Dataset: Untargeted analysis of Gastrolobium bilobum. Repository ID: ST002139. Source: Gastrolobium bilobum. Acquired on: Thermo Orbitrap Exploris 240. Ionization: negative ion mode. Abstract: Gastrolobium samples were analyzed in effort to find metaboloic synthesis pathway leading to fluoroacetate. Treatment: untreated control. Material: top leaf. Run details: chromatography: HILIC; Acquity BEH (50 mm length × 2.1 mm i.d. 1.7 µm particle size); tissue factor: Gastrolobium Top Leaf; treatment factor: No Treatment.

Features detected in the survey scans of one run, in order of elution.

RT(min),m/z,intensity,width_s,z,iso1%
0.69,177.0404,1.3e5,4,-,-
0.69,375.0907,1.3e5,3,-,-
0.69,223.0462,1.3e5,4,-,-
0.69,358.1006,9.1e4,2,-,-
0.69,133.9918,7.3e4,7,-,-
0.69,281.0627,8.0e4,6,-,-
0.70,591.0970,1.7e5,6,-,-
0.70,480.1118,7.9e4,6,-,-
0.70,274.0544,7.6e4,3,-,-
0.70,60.0115,6.0e4,1,-,-
0.70,163.8974,5.5e4,2,-,-
0.71,542.1044,1.0e5,6,-,-
0.71,196.0382,6.1e4,4,-,-
0.71,206.0670,5.4e5,3,1,10
0.71,223.0572,3.9e5,3,1,8
0.71,362.8755,5.1e4,13,-,-
0.72,287.1501,1.3e5,4,1,20
0.72,354.1041,5.1e4,3,-,-
0.72,263.0021,1.0e5,5,-,-
0.73,212.0048,1.1e5,5,-,-
0.73,233.0667,8.7e4,2,-,-
0.73,296.0625,7.6e4,5,-,-
0.73,314.0130,1.5e5,10,-,-
0.74,499.1797,1.2e5,3,-,-
0.74,339.8384,9.6e4,10,-,-
0.74,418.0993,2.6e5,4,1,21
0.74,423.1609,5.4e4,3,-,-
0.74,311.0985,8.1e4,2,-,-
0.74,197.8898,8.0e4,11,-,-
0.74,421.1635,2.0e5,3,-,-
0.75,355.1035,1.7e5,4,-,-
0.75,260.0388,5.4e4,3,-,-
0.75,134.0472,4.7e5,1,-,-
0.75,253.0678,6.4e4,3,-,-
0.75,147.0663,1.1e5,6,-,-
0.75,362.1095,6.2e4,4,-,-
0.75,335.0985,6.1e4,4,-,-
0.75,181.0718,6.0e4,2,-,-
0.75,80.0016,5.1e4,4,-,-
0.75,188.0645,2.0e5,2,-,-
0.75,246.0596,8.5e4,4,-,-
0.75,79.0176,5.3e4,5,-,-
0.76,250.0568,1.7e5,2,-,-
0.76,225.0170,9.3e4,2,-,-
0.76,160.8420,2.1e5,10,-,-
0.76,301.0543,8.0e4,2,-,-
0.76,213.8798,6.8e4,7,-,-
0.76,286.9864,1.8e5,2,-,-
0.76,244.0044,1.4e5,4,-,-
0.76,197.8079,6.0e4,4,-,-
0.76,303.9763,5.7e4,2,-,-
0.76,269.9838,5.1e4,2,-,-
0.76,209.0431,1.7e5,3,-,-
0.76,216.8769,1.2e5,6,-,-
0.76,197.9632,1.2e5,7,-,-
0.76,389.1354,7.6e4,4,-,-
0.77,382.0780,9.2e4,4,-,-
0.77,272.0389,6.2e4,3,-,-
0.77,162.8391,1.9e5,12,-,-
0.77,300.1089,1.3e5,3,-,-
0.77,255.8222,1.0e5,5,-,-
0.77,276.9572,5.8e4,2,-,-
0.77,261.0069,5.2e4,5,-,-
0.77,229.9010,5.2e4,17,-,-
0.77,187.8610,6.4e5,13,-,-
0.77,191.8552,9.1e4,7,-,-
0.77,164.8361,7.3e4,4,-,-
0.78,131.0350,6.1e5,1,-,-
0.78,189.8580,4.2e5,13,-,-
0.78,162.0853,1.6e5,4,-,-
0.78,173.0455,1.4e5,3,-,-
0.79,296.1364,3.4e5,4,-,-
0.79,215.0925,2.2e5,3,-,-
0.79,257.8192,1.1e5,4,-,-
0.79,241.8990,9.1e4,7,-,-
0.79,346.1144,7.7e4,3,-,-
0.79,214.8800,3.3e5,13,-,-
0.79,169.8341,5.3e4,5,-,-
0.79,310.1158,2.2e5,8,-,-
0.79,134.8946,9.8e4,11,-,-
0.79,134.0540,6.2e4,2,-,-
0.79,231.9456,2.0e5,9,-,-
0.79,297.1401,5.6e4,3,-,-
0.79,197.0548,5.3e4,2,-,-
0.79,136.9099,5.2e4,3,-,-
0.80,249.0436,3.6e5,8,-,-
0.80,234.9728,8.2e4,2,-,-
0.80,312.0772,7.2e4,3,-,-
0.80,266.0896,8.7e4,2,-,-
0.80,199.0224,8.3e4,2,-,-
0.80,227.0547,7.0e4,4,-,-
0.80,243.8993,7.0e4,1,-,-
0.80,134.0420,6.5e4,1,-,-
0.80,327.0872,5.5e4,6,-,-
0.80,115.0401,1.6e5,5,-,-
0.80,233.9431,1.6e5,9,-,-
0.80,230.9600,1.3e5,2,-,-
0.80,498.0243,1.7e5,7,-,-
0.80,258.9159,1.5e5,9,-,-
0.80,216.0126,8.5e4,2,-,-
0.80,102.9488,8.4e4,6,-,-
0.80,512.2040,5.1e4,6,-,-
0.81,134.0403,9.7e4,5,-,-
0.81,358.1007,9.4e4,4,-,-
0.81,250.0945,8.5e4,3,-,-
0.81,280.0464,6.8e4,5,-,-
0.81,197.0310,5.3e4,2,-,-
0.81,363.0808,1.3e5,5,-,-
0.81,212.0411,9.1e4,3,-,-
0.81,263.0385,1.1e5,3,-,-
0.81,102.9568,5.3e4,6,-,-
0.82,227.0605,6.2e4,3,-,-
0.82,149.0455,2.0e5,3,-,-
0.82,339.0665,1.7e5,4,-,-
0.82,357.0981,6.0e4,4,-,-
0.82,326.9033,6.0e4,5,-,-
0.82,415.0858,1.7e5,3,1,23
0.82,101.0244,1.6e5,3,-,-
0.82,323.0620,1.4e5,3,-,-
0.82,185.0222,1.2e5,3,-,-
0.82,338.0733,9.5e4,3,-,-
0.82,195.0510,8.9e4,3,-,-
0.82,349.1036,8.4e4,3,-,-
0.82,119.0350,7.5e4,3,-,-
0.82,275.9061,5.6e4,4,-,-
0.83,289.1659,9.4e4,4,-,-
0.84,180.8997,1.0e5,6,-,-
0.84,192.9287,1.0e5,17,-,-
0.84,119.9470,6.9e4,13,-,-
0.84,180.9730,6.0e4,2,-,-
0.85,129.9758,1.2e5,3,-,-
0.85,198.0399,2.0e5,7,-,-
0.85,262.9753,1.7e5,7,-,-
0.85,388.0886,1.4e5,3,-,-
0.86,320.9807,1.2e5,7,-,-
0.86,79.0176,5.1e4,2,-,-
0.86,198.0462,4.8e5,7,-,-
0.86,249.0368,7.5e4,8,-,-
0.86,231.9780,5.6e4,4,-,-
0.86,236.9761,5.1e4,4,-,-
0.86,172.0210,4.7e5,7,1,8
0.86,180.0527,3.4e5,8,-,-
0.86,345.1192,7.9e4,4,-,-
0.86,135.0444,2.5e5,7,-,-
0.87,199.0472,7.8e4,4,-,-
0.87,305.0785,9.7e4,2,-,-
0.87,314.0318,5.5e4,6,-,-
0.87,129.0193,5.3e5,3,-,-
0.87,348.0338,1.1e5,7,-,-
0.87,88.0040,6.3e4,7,-,-
0.88,287.1501,1.0e5,3,-,-
0.88,279.9778,9.7e4,7,-,-
0.88,350.1457,5.4e4,2,-,-
0.88,187.0612,9.9e4,3,-,-
0.88,156.9754,7.7e4,6,-,-
0.88,129.0193,6.3e5,1,-,-
0.88,171.0272,1.0e5,4,-,-
0.89,235.0584,2.5e5,3,-,-
0.89,117.0193,5.1e4,9,-,-
0.90,129.0193,6.4e5,1,-,-
0.90,100.9336,6.4e5,2,-,-
0.90,231.0771,2.2e5,8,-,-
0.91,100.0040,5.3e5,5,-,-
0.91,189.9315,8.1e4,17,-,-
0.91,171.9470,5.8e4,4,-,-
0.91,299.0773,7.8e4,4,-,-
0.91,257.0280,6.8e4,3,-,-
0.92,235.0208,1.2e5,5,-,-
0.92,336.9991,1.0e5,6,-,-
0.92,159.0299,9.0e4,3,-,-
0.92,157.0143,5.0e5,3,1,6
0.92,318.9396,1.1e5,7,-,-
0.92,274.0190,1.0e5,2,-,-
0.92,177.0404,3.8e5,3,-,-
0.92,381.0676,3.1e5,4,-,-
0.92,231.9681,6.9e4,3,-,-
0.92,146.0347,5.2e4,5,-,-
0.92,131.0349,3.7e5,1,1,12
0.92,172.0252,1.7e5,11,-,-
0.92,325.0929,1.2e5,4,-,-
0.93,213.0171,3.1e5,3,-,-
0.93,72.9931,2.4e5,5,-,-
0.93,223.0460,2.1e5,3,-,-
0.93,128.9596,1.8e5,27,-,-
0.93,215.0142,9.7e4,2,-,-
0.93,288.9655,9.0e4,2,-,-
0.93,59.0139,1.6e5,3,-,-
0.93,129.9363,1.4e5,12,-,-
0.93,291.0336,1.3e5,3,-,-
0.93,288.0055,6.6e4,6,-,-
0.93,248.9712,5.3e4,2,-,-
0.93,240.0361,4.1e5,3,-,-
0.93,365.0920,2.4e5,3,-,-
0.93,338.0731,1.0e5,3,-,-
0.93,208.0018,7.0e4,6,-,-
0.93,163.9858,6.1e4,6,-,-
0.93,185.0222,6.5e5,2,1,7
0.93,263.0384,3.7e5,2,1,9
0.93,212.0412,2.8e5,2,-,-
0.93,415.0859,1.7e5,4,1,22
